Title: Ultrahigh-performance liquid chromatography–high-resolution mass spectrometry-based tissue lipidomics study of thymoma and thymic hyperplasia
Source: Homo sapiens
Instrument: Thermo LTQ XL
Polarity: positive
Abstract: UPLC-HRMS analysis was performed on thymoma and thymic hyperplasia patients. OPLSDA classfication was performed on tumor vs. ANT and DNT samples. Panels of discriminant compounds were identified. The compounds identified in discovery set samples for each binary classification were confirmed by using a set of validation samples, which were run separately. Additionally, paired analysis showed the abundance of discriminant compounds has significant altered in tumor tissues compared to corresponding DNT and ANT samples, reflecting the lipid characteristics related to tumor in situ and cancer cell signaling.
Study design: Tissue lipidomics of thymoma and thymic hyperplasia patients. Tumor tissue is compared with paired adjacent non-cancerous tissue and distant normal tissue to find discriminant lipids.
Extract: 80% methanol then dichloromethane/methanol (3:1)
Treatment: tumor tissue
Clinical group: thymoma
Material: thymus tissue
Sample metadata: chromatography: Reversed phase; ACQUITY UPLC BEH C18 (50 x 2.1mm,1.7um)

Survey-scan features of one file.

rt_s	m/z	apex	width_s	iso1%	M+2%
1036	198.728	8.2e3	15	-	-
1037	907.767	3.6e4	10	69	22
1037	283.741	2.1e4	8	-	-
1037	878.772	1.9e4	8	-	-
1037	198.725	1.5e4	9	-	-
1037	928.856	1.1e4	7	-	-
1037	794.890	9.7e3	10	-	-
1037	881.753	6.2e4	9	69	29
1037	196.835	2.4e4	11	-	-
1037	855.740	2.2e4	6	56	-
1037	897.727	1.9e4	8	74	-
1037	902.759	1.7e4	6	57	63
1037	923.742	1.7e4	8	50	-
1037	273.493	1.5e4	19	-	-
1037	668.632	1.0e4	5	-	-
1037	903.901	8.8e3	7	-	-
1037	618.191	7.3e3	8	-	-
1037	965.922	7.3e3	8	-	-
1038	907.838	4.6e4	9	-	-
1038	877.855	3.6e4	6	-	-
1038	881.824	1.3e4	7	-	-
1038	369.350	1.2e4	7	28	-
1038	850.736	1.1e4	6	-	-
1038	1128.927	1.1e4	7	107	-
1038	959.880	9.9e3	9	62	-
1038	871.716	9.2e3	6	-	-
1038	429.300	8.6e3	8	-	-
1039	196.836	2.3e4	7	-	-
1039	572.254	2.1e4	8	-	-
1039	858.789	1.0e4	6	56	-
1039	1136.894	9.8e3	6	84	-
1039	832.773	7.3e3	7	-	-
1040	1110.878	8.4e3	7	85	-
1042	502.311	9.4e3	10	37	-
1042	746.679	7.4e3	5	62	-
1043	982.877	1.1e4	10	69	-
1043	860.804	8.0e3	9	67	-
1044	918.845	8.2e4	7	59	17
1044	478.291	6.8e4	7	11	-
1044	916.829	4.2e4	9	54	-
